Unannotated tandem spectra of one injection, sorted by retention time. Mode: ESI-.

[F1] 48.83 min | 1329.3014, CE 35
1311.0944; 1000

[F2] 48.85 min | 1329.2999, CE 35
1029.1499; 653
1314.3052; 1000

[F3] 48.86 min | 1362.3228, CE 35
634.8887; 245
635.5482; 238
636.2552; 1000
637.1462; 134
679.2326; 800
680.8142; 479
1043.5536; 603
1130.5819; 90
1320.2554; 322
1343.4667; 146

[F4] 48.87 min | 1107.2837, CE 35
602.2740; 432
703.4677; 885
734.8670; 213
931.7714; 738
976.2046; 1000
1072.1926; 546

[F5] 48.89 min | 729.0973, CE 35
415.2251; 32
643.1880; 431
685.2081; 1000

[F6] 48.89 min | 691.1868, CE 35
269.0781; 176
421.2769; 45
545.2313; 872
546.3232; 40
563.2695; 1000
564.2606; 56

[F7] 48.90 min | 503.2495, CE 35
279.0700; 280
297.7275; 172
299.2271; 869
305.3368; 237
306.1368; 180
372.1587; 327
381.2242; 147
413.1451; 195
423.1794; 547
457.3088; 681
459.3882; 558
485.3676; 938
488.4957; 1000
489.4678; 272

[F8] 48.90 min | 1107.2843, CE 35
561.7023; 456
601.3459; 123
771.6729; 427
777.0612; 206
931.2008; 1000
932.4214; 274
1020.1121; 264

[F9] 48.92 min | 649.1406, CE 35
259.2392; 153
430.3452; 252
472.4102; 328
473.3519; 266
499.1890; 176
515.3453; 110
516.9974; 549
535.1583; 481
561.0944; 126
586.3618; 100
589.3161; 262
605.3077; 120
607.2587; 1000
630.7165; 243

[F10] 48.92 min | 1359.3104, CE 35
795.6493; 1000
1328.6223; 543

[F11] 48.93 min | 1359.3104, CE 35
575.1465; 210
635.1863; 1000
679.0446; 408
1153.5699; 370
1255.5302; 116
1315.1002; 165

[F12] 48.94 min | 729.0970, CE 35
643.2056; 407
685.1735; 1000

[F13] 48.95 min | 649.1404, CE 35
300.0830; 282
399.1848; 713
471.4816; 278
473.2863; 467
487.3969; 296
516.1680; 285
517.6110; 539
518.8940; 314
570.1276; 246
587.7213; 511
589.3888; 927
605.2650; 1000
606.4861; 937
631.3272; 359

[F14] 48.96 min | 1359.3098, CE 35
1239.8494; 497
1328.2601; 1000

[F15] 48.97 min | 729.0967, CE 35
643.1728; 417
685.1652; 1000

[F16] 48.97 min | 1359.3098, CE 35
635.1897; 356
824.6997; 325
886.9784; 500
1119.6249; 1000
1337.7056; 469
1342.3724; 192

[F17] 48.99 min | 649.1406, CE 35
300.3041; 440
370.0164; 542
415.0493; 705
421.0214; 326
469.0370; 654
481.3127; 730
517.0955; 1000
529.4248; 738
589.1303; 531
604.7423; 337
607.1558; 836
616.2404; 635
630.2729; 826
631.4598; 391

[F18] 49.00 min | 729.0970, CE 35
643.2144; 194
644.2769; 420
685.2879; 543
686.2072; 1000

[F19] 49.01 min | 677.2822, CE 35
520.3343; 77
585.3133; 172
617.3118; 688
627.3414; 147
645.3872; 1000
659.2971; 258

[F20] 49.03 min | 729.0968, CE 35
643.2947; 184
644.2239; 406
685.2856; 429
686.2154; 1000
712.1318; 31

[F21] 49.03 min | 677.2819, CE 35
520.2451; 83
585.4241; 183
617.2944; 716
627.3359; 128
645.3439; 1000
659.3893; 231

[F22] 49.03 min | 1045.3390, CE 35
542.4200; 89
658.5421; 126
678.3000; 151
720.4268; 165
738.1821; 1000
740.4612; 84
772.5371; 62
816.3533; 57
869.3500; 200
880.4050; 66
916.2915; 108
1009.5565; 117
1026.6924; 116
1027.4830; 214

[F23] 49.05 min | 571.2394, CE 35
233.1673; 340
377.3418; 158
395.2640; 1000
491.4252; 69
511.2540; 64
553.3630; 370

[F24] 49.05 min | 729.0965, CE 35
415.2100; 30
643.2232; 233
644.2112; 396
685.2106; 538
686.1929; 1000

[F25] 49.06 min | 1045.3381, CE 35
306.2278; 318
580.3135; 101
654.3548; 186
658.3639; 103
720.2698; 354
738.1759; 1000
869.2892; 672
871.4354; 208
916.5319; 107
983.3036; 179
1009.0570; 185
1009.7670; 95
1027.2819; 588
1027.9363; 106

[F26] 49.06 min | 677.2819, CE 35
520.2338; 67
585.3183; 208
601.4516; 31
617.3381; 716
627.3657; 136
645.3375; 1000
659.3917; 300

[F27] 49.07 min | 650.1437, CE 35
241.2428; 206
315.1786; 168
330.3812; 244
379.2250; 279
517.3485; 531
518.2630; 286
548.4528; 337
563.4062; 169
578.1341; 313
587.2285; 171
608.2923; 444
617.5988; 248
631.4385; 1000
632.7084; 163

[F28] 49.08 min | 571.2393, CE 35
233.1873; 377
377.3843; 161
395.2541; 1000
465.2412; 30
491.4196; 75
511.4225; 102
553.3862; 435

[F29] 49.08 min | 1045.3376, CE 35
306.0717; 572
552.6196; 90
702.3051; 101
720.1919; 110
720.8807; 132
737.0554; 87
738.1805; 1000
869.3236; 567
871.2719; 582
916.1791; 281
921.1038; 128
985.2402; 149
1009.2827; 130
1027.1803; 562

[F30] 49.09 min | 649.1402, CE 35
289.3116; 378
305.0709; 411
366.0134; 777
473.3416; 656
502.7274; 315
517.3282; 893
564.0939; 413
589.0854; 265
590.1750; 890
604.1668; 633
605.5615; 413
607.0098; 808
631.2546; 1000
632.2424; 275

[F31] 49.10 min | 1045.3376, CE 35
306.1344; 417
658.3611; 66
678.3506; 60
720.4150; 124
738.2444; 1000
739.3416; 108
869.3495; 359
870.2711; 160
871.4219; 64
872.4093; 83
916.3021; 89
1010.4535; 63
1027.0056; 73
1027.7451; 162

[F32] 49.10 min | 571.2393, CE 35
233.2443; 381
234.2535; 163
377.2361; 161
378.3232; 125
395.2870; 1000
396.3760; 549
491.3649; 73
492.4338; 59
511.6019; 94
512.4519; 42
553.3369; 268
554.4010; 277

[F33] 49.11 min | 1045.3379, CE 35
306.2560; 561
721.4160; 137
738.2036; 1000
739.3547; 485
773.7960; 149
869.4141; 392
870.5076; 304
872.3556; 275
916.4031; 131
917.3171; 221
1009.4446; 233
1010.3962; 193
1027.2241; 152
1028.0505; 194

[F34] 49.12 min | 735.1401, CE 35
647.1891; 1000
690.2946; 62
691.2718; 37

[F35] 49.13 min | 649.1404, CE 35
384.2711; 196
397.3829; 242
495.5209; 213
517.5419; 592
548.2538; 291
588.3199; 278
589.3985; 1000
590.3296; 967
605.7930; 336
607.1850; 347
607.9335; 696
608.5707; 333
631.4702; 408
632.4362; 359

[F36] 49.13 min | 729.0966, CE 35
644.2434; 92
645.3070; 393
685.3460; 49
686.3950; 230
687.3027; 1000

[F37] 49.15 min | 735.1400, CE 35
647.1971; 1000

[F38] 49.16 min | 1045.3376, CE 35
306.0950; 401
720.4050; 104
738.1944; 1000
739.1922; 124
772.3201; 57
869.3962; 284
870.4628; 53
871.5579; 75
916.2374; 162
927.4655; 63
1009.3495; 109
1010.3505; 48
1027.3536; 157
1028.1389; 51

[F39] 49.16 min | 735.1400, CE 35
563.4298; 45
647.3148; 109
648.2134; 1000
650.1419; 35
691.6846; 82
692.6601; 32

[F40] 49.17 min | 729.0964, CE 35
644.4108; 139
645.2686; 429
685.3282; 55
686.3882; 264
687.2319; 1000
713.2244; 32

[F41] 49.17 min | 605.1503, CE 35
269.0655; 1000
311.0918; 48
443.2029; 37
473.3167; 306
545.2496; 494
563.2341; 677

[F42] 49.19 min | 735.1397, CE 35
647.2200; 1000
690.9438; 36

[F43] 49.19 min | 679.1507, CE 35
618.3656; 97
635.2372; 1000
646.2640; 144
647.3914; 47

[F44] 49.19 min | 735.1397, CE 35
647.3652; 244
648.2390; 1000
691.6716; 52

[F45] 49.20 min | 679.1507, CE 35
349.3103; 93
397.2225; 113
470.1103; 137
537.6136; 217
549.1711; 121
551.0070; 210
587.5583; 299
599.4202; 127
619.4434; 1000
636.2911; 242
643.3204; 158
647.3513; 737
661.4991; 728
662.4422; 378

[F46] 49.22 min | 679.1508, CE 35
618.3630; 92
635.2441; 1000
646.3458; 143
660.4601; 32

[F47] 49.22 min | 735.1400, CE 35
647.2404; 1000

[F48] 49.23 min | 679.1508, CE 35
229.0691; 84
323.0020; 79
327.1561; 96
472.4032; 132
511.4945; 95
536.0438; 76
587.5375; 212
619.2620; 392
620.0908; 191
636.3689; 764
647.2480; 1000
649.3526; 314
661.6702; 672
662.3456; 122

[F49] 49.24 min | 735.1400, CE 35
647.1758; 89
648.3970; 139
649.2712; 1000
693.3630; 46

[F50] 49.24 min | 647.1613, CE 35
587.2921; 1000
605.2376; 436

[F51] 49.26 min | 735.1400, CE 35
647.2159; 110
648.3812; 195
649.3469; 1000

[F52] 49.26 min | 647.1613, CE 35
587.2750; 1000
605.2104; 419

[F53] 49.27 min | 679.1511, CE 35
217.1366; 63
265.9709; 34
341.4205; 72
359.3475; 35
391.4722; 45
399.1252; 67
414.2473; 46
428.0585; 45
507.5233; 51
515.5327; 103
631.5715; 99
634.4220; 76
636.1844; 1000
647.4190; 87

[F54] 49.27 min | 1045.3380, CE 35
306.1086; 306
307.0881; 160
657.9156; 121
721.3447; 112
738.2690; 425
739.2421; 1000
740.2579; 174
870.2335; 172
871.4484; 139
918.1639; 91
928.5571; 159
1010.2668; 90
1028.4125; 167
1029.2905; 235

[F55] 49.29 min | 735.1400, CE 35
647.1870; 69
648.3221; 100
649.3161; 1000
693.1692; 67

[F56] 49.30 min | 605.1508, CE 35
269.1576; 1000
311.1097; 48
443.2545; 40
473.2198; 304
545.2685; 594
563.2386; 667

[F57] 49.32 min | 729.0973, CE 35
643.1821; 399
685.1428; 1000

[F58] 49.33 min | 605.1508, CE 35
269.1273; 1000
311.1645; 42
443.2333; 55
473.3292; 311
545.2199; 682
563.2553; 761

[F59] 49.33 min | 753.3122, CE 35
509.4098; 34
539.2553; 40
557.2512; 45
563.4625; 38
593.3165; 42
611.2734; 176
657.4264; 67
687.4691; 344
699.4496; 68
705.2447; 420
717.3287; 519
735.2491; 1000

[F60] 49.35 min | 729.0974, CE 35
415.2030; 35
643.1771; 399
685.1886; 1000

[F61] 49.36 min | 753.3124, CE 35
509.4229; 38
539.4229; 42
557.4006; 58
563.3677; 38
593.3611; 39
611.3034; 181
657.3766; 71
687.4105; 365
699.4105; 43
705.2678; 502
717.2886; 528
735.2681; 1000

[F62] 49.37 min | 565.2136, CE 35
227.0794; 30
269.1295; 745
270.0629; 548
271.0684; 463
313.0387; 40
315.1030; 45
342.0917; 47
385.2010; 54
431.5128; 43
432.2831; 90
433.2988; 206
435.1849; 33
521.3609; 1000
535.2583; 140

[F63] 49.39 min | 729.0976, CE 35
415.2297; 37
643.2172; 424
685.1796; 1000

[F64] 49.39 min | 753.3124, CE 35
509.2901; 36
539.2632; 37
557.2983; 52
563.3571; 57
593.3649; 45
611.3255; 163
657.3339; 76
687.2988; 351
699.4312; 58
705.2680; 500
717.2973; 511
735.3014; 1000

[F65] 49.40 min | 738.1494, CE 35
306.1605; 40
648.1799; 162
649.3755; 233
650.3015; 1000
693.2733; 37
694.1025; 52
720.2303; 31

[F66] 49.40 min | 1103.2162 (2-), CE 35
667.5481; 321
703.3204; 213
746.1840; 319
747.5466; 200
778.1758; 355
796.3074; 602
830.2931; 520
941.4763; 183
973.3344; 172
974.3181; 1000
1059.4036; 228
1067.3925; 254
1073.2046; 702
1085.3945; 311

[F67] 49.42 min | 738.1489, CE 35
306.2139; 51
541.4050; 36
585.0302; 35
648.2329; 235
649.3769; 255
650.2350; 1000
693.5131; 56
694.3324; 66
720.3669; 45

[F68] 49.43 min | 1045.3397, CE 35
306.0203; 332
720.3855; 431
738.2855; 475
869.3673; 1000
871.4410; 116
880.5752; 200
898.4042; 202
916.1685; 290
927.1045; 135
945.0173; 76
1001.4181; 197
1009.4304; 408
1023.4807; 70
1027.2012; 493

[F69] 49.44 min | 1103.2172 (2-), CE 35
504.1975; 349
506.1589; 640
539.8298; 314
540.4644; 330
711.2848; 626
778.5078; 394
796.5214; 1000
830.2969; 796
887.6304; 612
929.6274; 319
941.7196; 525
974.0471; 958
1059.8362; 364
1085.2670; 697

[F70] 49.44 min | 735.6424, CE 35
647.1953; 1000

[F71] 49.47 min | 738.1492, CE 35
648.3077; 126
649.2416; 110
650.2293; 1000
693.8581; 86
719.5457; 32
720.3364; 36

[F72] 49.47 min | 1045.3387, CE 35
305.9992; 188
525.9451; 81
715.2366; 107
720.2411; 136
738.3692; 271
849.3934; 70
859.2623; 65
869.3765; 1000
880.4926; 96
898.5413; 92
916.3578; 467
1001.1882; 86
1009.2703; 371
1027.2397; 300

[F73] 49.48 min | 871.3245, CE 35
272.1226; 159
306.1821; 346
311.1035; 389
312.1548; 200
510.3348; 203
557.3700; 210
558.2808; 314
564.3501; 325
598.2338; 1000
708.3687; 133
741.8943; 312
742.4956; 583
852.4443; 259
853.3538; 704

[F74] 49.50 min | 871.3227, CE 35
272.1340; 179
306.1500; 525
311.2007; 287
510.3853; 164
557.2947; 149
558.2908; 340
564.2560; 442
566.3718; 156
598.2858; 935
741.2568; 150
742.2888; 1000
826.7907; 139
852.2394; 185
853.4096; 742

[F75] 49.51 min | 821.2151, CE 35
777.2740; 1000

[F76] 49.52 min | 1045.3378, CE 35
306.0858; 200
396.3260; 81
708.1317; 97
719.8960; 160
738.2634; 400
773.5345; 66
838.2247; 73
869.4220; 1000
883.4048; 66
916.3501; 184
921.4156; 69
1009.0294; 81
1009.6511; 120
1027.3639; 304

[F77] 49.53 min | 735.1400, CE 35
647.2079; 1000

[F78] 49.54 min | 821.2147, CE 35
777.3213; 1000

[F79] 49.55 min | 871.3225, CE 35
254.0745; 94
272.1518; 312
306.1825; 677
311.1469; 166
312.1829; 125
510.5309; 108
564.2123; 661
566.4474; 97
598.2963; 1000
741.8439; 371
742.5322; 813
827.4328; 85
852.4059; 187
853.3146; 723

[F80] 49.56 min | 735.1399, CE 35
647.2143; 1000

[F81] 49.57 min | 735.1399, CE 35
647.4207; 599
648.2370; 1000
692.0911; 30

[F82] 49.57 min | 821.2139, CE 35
777.2859; 1000

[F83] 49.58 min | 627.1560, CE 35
311.2090; 47
399.2215; 91
417.1663; 1000
418.2041; 139
583.2430; 766
584.2145; 47
595.3818; 30
609.3820; 88
610.3073; 38

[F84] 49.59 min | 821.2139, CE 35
777.2892; 1000
778.2405; 67

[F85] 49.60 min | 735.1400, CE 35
647.2172; 1000

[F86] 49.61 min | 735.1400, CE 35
647.3021; 108
648.2302; 1000
691.7154; 32

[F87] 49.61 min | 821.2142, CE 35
777.3021; 1000

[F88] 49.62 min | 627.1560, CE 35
285.2657; 62
311.1586; 40
399.3470; 60
417.2374; 721
418.2476; 220
546.4542; 42
564.3289; 36
583.2417; 1000
584.2459; 865
598.7716; 41
606.6060; 32
609.2661; 128
610.2100; 32

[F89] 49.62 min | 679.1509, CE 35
353.1294; 177
390.0384; 371
453.3791; 145
520.2490; 222
586.2651; 263
605.3914; 317
619.4499; 172
635.2462; 1000
643.3428; 332
645.4179; 182
646.6097; 515
660.3996; 953
661.3528; 503
664.1545; 298

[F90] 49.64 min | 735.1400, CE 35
563.3608; 37
647.3940; 153
648.2384; 1000
691.6085; 36

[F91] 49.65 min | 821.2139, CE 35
777.2672; 1000
778.2231; 54

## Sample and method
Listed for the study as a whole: Petroselinum crispum, blank sample
Acquired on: LTQ-FT (Thermo Fisher Scientific)
Sample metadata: cultivar: Paramount; organism: Petroselinum crispum; treatment: cultivation shelf grown
Title: LC-MS analysis of parsley
